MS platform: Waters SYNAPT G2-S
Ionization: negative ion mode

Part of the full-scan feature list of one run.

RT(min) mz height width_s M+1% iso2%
0.43 193.9189 1.1e2 20 - -
0.71 174.0040 6.4e2 24 - -
0.90 188.0098 2.3e2 104 - -
1.04 202.0339 6.1e2 12 - -
1.04 237.9238 5.4e2 16 - -
1.04 292.9884 4.9e2 33 - -
1.04 323.9782 3.8e2 23 - -
1.18 137.0357 4.6e2 16 - -
1.18 247.9627 3.8e2 25 - -
1.18 307.0029 2.9e2 32 - -
1.24 320.0525 6.8e2 20 - -
1.24 402.0382 6.4e2 20 - -
1.24 244.8889 1.9e2 16 - -
1.32 202.1088 6.8e2 16 - -
1.32 186.9296 6.5e2 56 - -
1.32 454.1961 3.4e2 16 - -
1.32 345.0524 2.7e2 16 - -
1.32 262.8595 1.9e2 28 - -
1.37 224.0906 5.8e2 16 - -
1.37 360.0650 5.6e2 20 - -
1.37 203.0829 3.8e2 20 - -
1.37 270.0966 3.6e2 23 - -
1.37 159.8936 2.5e2 268 - -
1.37 225.0004 2.4e2 31 - -
1.37 427.8598 2.3e2 36 - -
1.45 211.9092 4.8e2 23 - -
1.45 290.8852 2.4e2 33 - -
1.45 273.8911 1.4e2 33 - -
1.45 153.0156 1.2e2 15 - -
1.51 254.9257 5.7e2 33 - -
1.51 254.9181 4.3e2 60 - -
1.51 241.8831 2.9e2 36 - -
1.51 543.8272 2.3e2 51 - -
1.51 601.8222 2.3e2 20 - -
1.51 143.9354 2.0e2 28 - -
1.51 321.8588 1.5e2 44 - -
1.51 268.8690 1.2e2 28 - -
1.57 420.8414 5.9e2 23 - -
1.57 375.8789 5.0e2 25 - -
1.57 356.8325 3.0e2 51 - -
1.57 322.9149 3.0e2 23 - -
1.57 307.8915 2.9e2 69 - -
1.57 459.8328 2.3e2 31 - -
1.65 475.8386 5.7e2 25 - -
1.65 240.9053 5.0e2 20 - -
1.65 352.8552 4.1e2 69 - -
1.65 439.8878 3.1e2 28 - -
1.65 178.9776 2.7e2 60 - -
1.65 164.9283 2.7e2 31 - -
1.65 285.9071 2.0e2 53 - -
1.65 115.0397 2.0e2 28 - -
1.65 359.8713 1.7e2 36 - -
1.70 162.8939 4.7e2 25 - -
1.70 210.9508 2.7e2 23 - -
1.70 507.8108 2.3e2 92 - -
1.70 424.8186 2.0e2 43 - -
1.78 206.9720 2.6e2 36 - -
1.84 146.0820 3.5e2 25 - -
1.84 117.9360 2.8e2 84 - -
1.84 335.8903 2.0e2 33 - -
1.84 261.8517 1.8e2 28 - -
1.84 433.8780 1.8e2 20 - -
1.98 568.2690 2.6e2 53 - -
1.98 385.8752 2.0e2 64 - -
1.98 359.8740 2.0e2 33 - -
2.03 452.2778 3.3e2 40 - -
2.03 102.9563 2.7e2 272 - -
2.03 687.2799 2.3e2 48 - -
2.11 524.2795 5.0e2 20 - -
2.11 311.1716 2.5e2 28 - -
2.11 268.0801 1.8e2 36 - -
2.17 480.3110 3.5e2 68 - -
2.17 309.1031 3.3e2 148 - -
2.17 325.1846 2.9e2 105 - -
2.17 226.9662 2.3e2 21 - -
2.17 146.9332 2.1e2 40 - -
2.17 526.2947 2.1e2 16 - -
2.17 178.9490 2.0e2 53 - -
2.17 227.0673 1.9e2 25 - -
2.25 621.3062 4.8e2 33 52 -
2.31 306.9197 3.2e2 88 - -
2.31 595.2910 2.9e2 28 - -
2.39 562.3149 1.2e2 23 - -
2.45 582.8831 3.3e2 148 - -
2.45 102.9482 3.0e2 289 - -
2.45 396.8905 1.9e2 56 - -
2.45 279.8570 1.9e2 28 - -
2.45 639.2730 1.7e2 28 - -
2.50 328.9056 4.9e2 16 - -
2.50 483.2738 2.3e2 36 - -
2.50 272.8819 1.9e2 20 - -
2.50 492.8083 1.8e2 41 - -
2.50 323.8574 1.6e2 40 - -
2.58 325.0953 4.5e2 56 - -
2.58 714.5102 2.2e2 40 - -
2.58 634.3754 1.6e2 28 - -
2.58 173.8709 1.4e2 60 - -
2.64 158.9783 3.4e2 292 - -
2.64 330.8786 2.5e2 79 - -
2.64 229.8744 1.4e2 48 - -
2.72 790.5392 1.1e2 44 - -
2.78 150.9156 5.3e2 36 - -
2.78 764.5208 2.5e2 137 - -
2.78 102.9711 2.4e2 84 - -
2.78 307.0862 1.4e2 41 - -
2.78 318.8822 1.3e2 36 - -
2.86 241.9103 1.5e2 48 - -
2.86 135.9020 1.2e2 28 - -
2.91 206.9728 3.0e2 28 - -
2.91 166.9249 2.0e2 33 - -
2.97 240.9032 4.5e2 43 - -
2.97 254.9173 3.0e2 79 - -
2.97 176.9603 2.0e2 63 - -
3.05 188.0111 2.2e2 28 - -
3.05 767.5451 2.0e2 43 - -
3.05 488.8300 1.8e2 21 - -
3.05 372.9031 1.7e2 28 - -
3.05 158.8932 1.3e2 31 - -
3.11 245.8961 3.2e2 40 - -
3.11 157.0881 2.9e2 40 - -
3.11 335.8908 2.7e2 35 - -
3.19 240.9098 6.2e2 96 - -
3.19 117.9358 3.4e2 137 - -
3.19 507.8120 2.4e2 31 - -
3.19 826.5624 2.2e2 40 - -
3.19 433.8749 1.9e2 53 - -
3.24 260.9173 1.9e2 40 - -
3.24 186.9391 1.9e2 64 - -
3.24 113.9886 1.4e2 20 - -
3.32 291.8842 4.3e2 91 - -
3.32 241.9004 3.5e2 56 - -
3.32 529.7941 2.4e2 48 - -
3.32 697.3599 1.9e2 36 - -
3.32 311.1668 1.6e2 20 - -
3.38 329.8391 2.3e2 36 - -
3.38 114.9885 2.1e2 269 - -
3.38 440.8910 2.1e2 76 - -
3.38 149.9281 2.1e2 33 - -
3.38 256.8459 1.4e2 28 - -
3.44 196.9138 2.2e2 72 - -
3.44 235.9092 1.9e2 61 - -
3.44 742.5361 1.6e2 44 - -
3.52 233.9312 2.1e2 100 - -
3.52 600.3251 2.0e2 76 - -
3.52 205.9339 1.2e2 56 - -
3.57 394.8919 3.6e2 128 - -
3.57 724.8747 1.7e2 48 - -
3.57 401.8014 1.6e2 44 - -
3.57 468.8970 1.5e2 43 - -
3.57 226.8791 1.3e2 44 - -
3.65 514.8966 3.2e2 31 - -
3.65 218.9821 2.7e2 97 - -
3.65 311.1696 2.1e2 20 - -
3.65 534.8441 1.8e2 51 - -
3.71 317.8809 6.4e2 60 - -
3.71 376.0866 5.1e2 48 - -
3.71 446.9052 5.0e2 56 - -
3.71 514.8934 4.5e2 145 - -
3.71 146.9379 4.3e2 68 - -
3.71 285.9076 2.5e2 28 - -
3.71 330.9007 1.9e2 68 - -
3.79 342.8728 4.9e2 200 - -
3.79 439.8878 3.6e2 68 - -
3.79 236.9294 2.6e2 152 - -
3.79 322.9135 2.3e2 41 - -
3.79 245.8964 2.0e2 20 - -
3.79 173.8716 2.0e2 31 - -
3.79 826.5676 1.9e2 36 - -
3.79 226.9650 1.3e2 33 - -
3.85 154.9472 2.7e2 148 - -
3.85 229.8741 2.0e2 79 - -
3.90 172.9916 3.0e2 112 - -
3.90 238.9306 2.2e2 116 - -
3.90 240.8705 2.0e2 71 - -
3.90 392.1195 1.7e2 44 - -
3.98 249.9639 2.7e2 192 - -
3.98 656.8879 2.7e2 48 - -
3.98 385.8698 2.1e2 44 - -
3.98 400.9089 1.6e2 25 - -
3.98 290.0875 1.5e2 51 - -
4.04 351.0541 7.0e2 36 - -
4.04 650.8672 3.9e2 56 - -
4.04 157.0124 3.8e2 28 - -
4.04 599.3269 2.8e2 76 - -
4.04 244.8824 2.5e2 40 - -
4.04 439.8205 1.8e2 40 - -
4.04 604.8733 1.2e2 33 - -
4.12 129.9756 3.1e2 127 - -
4.18 375.8784 5.2e2 246 - -
4.18 738.5101 2.4e2 116 - -
4.18 172.9578 2.2e2 31 - -
4.18 307.8571 1.6e2 40 - -
4.18 466.8529 1.5e2 36 - -
4.26 446.9070 6.4e2 208 - -
4.26 527.8188 2.9e2 112 - -
4.26 724.8728 1.9e2 44 - -
4.26 497.8221 1.6e2 72 - -
4.31 424.8184 3.5e2 120 - -
4.37 237.9078 3.2e2 200 - -
4.37 359.8713 2.9e2 64 - -
